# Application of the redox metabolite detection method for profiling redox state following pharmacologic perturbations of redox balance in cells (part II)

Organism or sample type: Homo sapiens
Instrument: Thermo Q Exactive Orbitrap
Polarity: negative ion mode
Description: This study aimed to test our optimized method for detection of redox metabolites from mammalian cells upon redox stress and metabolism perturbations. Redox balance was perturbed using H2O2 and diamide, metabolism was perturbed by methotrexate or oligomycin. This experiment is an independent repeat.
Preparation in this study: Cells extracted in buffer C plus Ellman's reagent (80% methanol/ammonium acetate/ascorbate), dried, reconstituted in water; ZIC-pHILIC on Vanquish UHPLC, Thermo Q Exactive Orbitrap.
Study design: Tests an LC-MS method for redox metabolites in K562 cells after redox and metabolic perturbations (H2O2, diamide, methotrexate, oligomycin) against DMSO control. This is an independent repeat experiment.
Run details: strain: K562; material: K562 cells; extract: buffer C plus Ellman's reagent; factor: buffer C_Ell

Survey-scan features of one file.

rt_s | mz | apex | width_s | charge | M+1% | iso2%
529 | 137.036 | 1.0e5 | 11 | - | - | -
529 | 304.069 | 1.0e5 | 10 | - | - | -
529 | 118.005 | 9.9e4 | 13 | - | - | -
529 | 561.184 | 8.4e4 | 6 | - | - | -
529 | 649.306 | 8.1e4 | 9 | 1 | 48 | -
529 | 245.053 | 8.1e4 | 6 | - | - | -
529 | 423.143 | 7.7e4 | 11 | - | - | -
529 | 215.056 | 7.4e4 | 9 | - | - | -
529 | 275.013 | 7.3e4 | 6 | - | - | -
529 | 180.067 | 7.1e4 | 9 | - | - | -
529 | 220.147 | 6.8e4 | 11 | - | - | -
529 | 261.132 | 6.4e4 | 5 | - | - | -
529 | 384.105 | 6.0e4 | 11 | - | - | -
530 | 422.144 | 5.7e4 | 9 | - | - | -
531 | 112.052 | 7.8e5 | 21 | - | - | -
531 | 112.988 | 7.4e5 | 9 | - | - | -
531 | 334.126 | 4.1e5 | 15 | 1 | 14 | -
531 | 101.061 | 2.4e5 | 32 | - | - | -
531 | 165.033 | 2.2e5 | 11 | - | - | -
531 | 307.115 | 2.1e5 | 12 | 1 | 29 | -
531 | 207.034 | 2.1e5 | 26 | - | - | -
531 | 212.065 | 1.5e5 | 15 | - | - | -
531 | 224.065 | 1.4e5 | 12 | - | - | -
531 | 224.057 | 1.3e5 | 9 | - | - | -
531 | 205.160 | 1.2e5 | 24 | - | - | -
531 | 93.035 | 1.2e5 | 28 | - | - | -
531 | 258.062 | 1.1e5 | 10 | - | - | -
531 | 283.103 | 1.1e5 | 10 | - | - | -
531 | 169.099 | 1.0e5 | 32 | - | - | -
531 | 121.012 | 8.6e4 | 11 | - | - | -
531 | 185.155 | 8.1e4 | 21 | - | - | -
531 | 165.002 | 7.9e4 | 11 | - | - | -
531 | 253.218 | 7.4e4 | 6 | - | - | -
531 | 382.080 | 7.2e4 | 11 | - | - | -
531 | 324.058 | 7.1e4 | 11 | - | - | -
531 | 398.059 | 7.0e4 | 26 | - | - | -
531 | 540.217 | 6.9e4 | 10 | - | - | -
531 | 345.105 | 6.9e4 | 9 | - | - | -
531 | 341.151 | 6.8e4 | 11 | - | - | -
531 | 242.067 | 6.6e4 | 6 | - | - | -
531 | 369.085 | 6.1e4 | 6 | - | - | -
531 | 297.109 | 5.5e4 | 4 | - | - | -
532 | 397.090 | 6.0e5 | 11 | 1 | 14 | 11
532 | 357.068 | 5.0e5 | 11 | 1 | 12 | -
532 | 247.059 | 8.5e4 | 13 | - | - | -
533 | 352.094 | 8.0e5 | 11 | - | - | -
533 | 138.015 | 2.4e5 | 15 | - | - | -
533 | 430.009 | 2.1e5 | 13 | - | - | -
533 | 95.934 | 2.0e5 | 9 | - | - | -
533 | 293.036 | 1.2e5 | 10 | - | - | -
533 | 229.083 | 1.1e5 | 9 | - | - | -
533 | 513.095 | 1.1e5 | 9 | - | - | -
533 | 382.105 | 1.1e5 | 13 | - | - | -
533 | 118.015 | 1.0e5 | 28 | - | - | -
533 | 132.868 | 9.4e4 | 11 | - | - | -
533 | 387.062 | 8.8e4 | 9 | - | - | -
533 | 239.060 | 7.4e4 | 19 | - | - | -
533 | 235.046 | 7.1e4 | 6 | - | - | -
533 | 230.013 | 6.6e4 | 8 | - | - | -
533 | 671.289 | 6.2e4 | 4 | - | - | -
533 | 438.164 | 5.7e4 | 6 | - | - | -
536 | 255.992 | 9.2e5 | 14 | 1 | 11 | -
536 | 212.003 | 3.2e5 | 17 | - | - | -
536 | 365.053 | 2.7e5 | 18 | - | - | -
536 | 80.965 | 2.3e5 | 39 | - | - | -
536 | 139.990 | 1.9e5 | 11 | - | - | -
536 | 339.075 | 1.8e5 | 9 | - | - | -
536 | 283.264 | 1.6e5 | 36 | - | - | -
536 | 92.048 | 1.4e5 | 11 | - | - | -
536 | 211.083 | 1.3e5 | 13 | - | - | -
536 | 176.044 | 1.1e5 | 19 | - | - | -
536 | 277.974 | 9.3e4 | 9 | - | - | -
536 | 223.997 | 7.2e4 | 10 | - | - | -
536 | 239.140 | 7.1e4 | 17 | - | - | -
536 | 228.081 | 6.9e4 | 6 | - | - | -
536 | 364.057 | 6.7e4 | 6 | - | - | -
536 | 385.116 | 6.2e4 | 11 | - | - | -
536 | 329.013 | 5.6e4 | 13 | - | - | -
536 | 375.079 | 5.6e4 | 11 | - | - | -
536 | 287.041 | 5.4e4 | 9 | - | - | -
538 | 112.988 | 7.7e5 | 13 | - | - | -
538 | 166.054 | 4.6e5 | 37 | - | - | -
538 | 280.977 | 4.0e5 | 8 | - | - | -
538 | 139.979 | 3.0e5 | 13 | - | - | -
538 | 302.959 | 3.0e5 | 10 | - | - | -
538 | 129.092 | 2.7e5 | 37 | - | - | -
538 | 270.011 | 2.6e5 | 9 | - | - | -
538 | 72.993 | 2.5e5 | 26 | - | - | -
538 | 154.015 | 2.1e5 | 21 | - | - | -
538 | 194.046 | 1.9e5 | 11 | - | - | -
538 | 100.986 | 1.6e5 | 32 | - | - | -
538 | 448.020 | 1.5e5 | 12 | 1 | 25 | -
538 | 84.009 | 1.5e5 | 41 | - | - | -
538 | 257.982 | 1.4e5 | 12 | - | - | -
538 | 125.018 | 1.1e5 | 11 | - | - | -
538 | 137.987 | 1.0e5 | 15 | - | - | -
538 | 291.072 | 9.3e4 | 10 | - | - | -
538 | 610.160 | 9.2e4 | 17 | 1 | 9 | -
538 | 417.188 | 8.7e4 | 9 | - | - | -
538 | 282.973 | 8.5e4 | 6 | - | - | -
